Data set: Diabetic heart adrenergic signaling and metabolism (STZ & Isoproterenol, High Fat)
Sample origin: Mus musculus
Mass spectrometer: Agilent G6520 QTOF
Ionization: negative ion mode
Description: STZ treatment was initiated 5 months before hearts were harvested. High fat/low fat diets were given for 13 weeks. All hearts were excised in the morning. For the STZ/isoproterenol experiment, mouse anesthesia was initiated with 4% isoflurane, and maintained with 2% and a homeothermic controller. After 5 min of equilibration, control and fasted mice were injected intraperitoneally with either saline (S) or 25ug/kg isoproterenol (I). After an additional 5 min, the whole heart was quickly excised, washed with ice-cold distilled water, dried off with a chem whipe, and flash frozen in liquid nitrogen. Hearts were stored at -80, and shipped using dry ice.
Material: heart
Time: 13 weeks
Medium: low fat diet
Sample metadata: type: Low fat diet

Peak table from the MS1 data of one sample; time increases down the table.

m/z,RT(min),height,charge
236.018,2.90,1.1e3,-
266.076,2.90,9.4e2,-
520.227,2.90,8.7e2,-
987.548,2.92,3.3e3,1
968.457,2.92,9.7e2,-
309.128,2.92,9.6e2,-
223.071,2.92,7.5e2,-
985.528,2.92,7.3e2,-
560.217,2.94,2.6e3,-
989.559,2.94,2.2e3,1
280.220,2.94,2.1e3,-
250.131,2.94,1.8e3,-
988.548,2.94,1.8e3,-
946.475,2.94,1.6e3,1
326.094,2.94,1.4e3,-
305.229,2.94,9.9e2,-
1023.513,2.95,1.5e3,1
395.230,2.95,1.4e3,-
300.184,2.95,1.3e3,-
461.339,2.95,1.0e3,-
1031.565,2.95,9.0e2,-
558.215,2.97,2.7e3,-
963.549,2.97,1.9e3,1
351.201,2.97,1.4e3,-
434.244,2.97,8.9e2,-
498.238,2.99,2.3e3,-
554.305,2.99,1.9e3,-
941.561,2.99,1.3e3,1
584.325,2.99,1.0e3,-
490.298,2.99,1.0e3,-
969.464,2.99,7.9e2,-
499.251,2.99,7.6e2,-
412.947,3.00,3.8e3,-
307.178,3.00,2.8e3,-
953.526,3.00,2.4e3,1
321.194,3.00,2.2e3,-
999.514,3.00,1.7e3,1
168.978,3.00,1.6e3,-
937.536,3.00,1.5e3,1
439.260,3.00,1.3e3,-
458.244,3.00,1.1e3,-
297.101,3.00,9.4e2,-
561.226,3.00,9.1e2,-
486.268,3.00,8.0e2,-
337.188,3.02,3.6e3,1
917.562,3.02,2.9e3,-
241.060,3.02,1.5e3,-
965.560,3.02,1.0e3,1
465.118,3.02,9.3e2,-
724.355,3.02,9.2e2,-
496.223,3.02,8.6e2,-
381.217,3.04,2.3e3,1
451.250,3.04,2.3e3,-
943.577,3.04,2.2e3,1
425.235,3.04,2.0e3,-
507.305,3.04,2.0e3,-
915.543,3.04,1.6e3,1
302.047,3.04,1.5e3,-
929.529,3.04,1.5e3,1
520.237,3.04,9.9e2,-
936.540,3.04,9.7e2,-
266.074,3.04,9.6e2,-
683.557,3.04,8.1e2,-
323.172,3.05,1.8e3,-
945.589,3.05,1.8e3,1
562.281,3.05,1.5e3,-
939.541,3.05,1.3e3,-
905.526,3.05,1.3e3,-
208.057,3.05,8.3e2,-
955.538,3.07,3.2e3,-
931.542,3.07,3.0e3,1
983.561,3.07,2.7e3,1
534.218,3.07,2.4e3,-
367.207,3.07,1.9e3,1
552.203,3.07,1.2e3,-
495.295,3.07,1.2e3,-
253.203,3.07,1.1e3,-
580.306,3.07,1.1e3,-
469.265,3.07,1.0e3,-
289.047,3.07,9.6e2,-
516.242,3.07,9.1e2,-
256.222,3.09,2.5e3,-
518.247,3.09,1.1e3,-
636.183,3.09,8.1e2,-
509.315,3.09,8.1e2,-
554.221,3.10,2.2e3,-
455.257,3.10,1.6e3,-
530.281,3.10,1.6e3,-
435.193,3.10,1.5e3,-
596.199,3.10,1.3e3,1
377.220,3.10,8.4e2,-
906.531,3.10,7.7e2,-
397.206,3.12,3.3e3,-
441.231,3.12,2.0e3,1
287.144,3.12,1.6e3,-
600.208,3.12,1.6e3,-
310.158,3.12,1.1e3,-
486.275,3.12,9.2e2,-
285.094,3.13,3.5e3,1
508.315,3.13,1.7e3,-
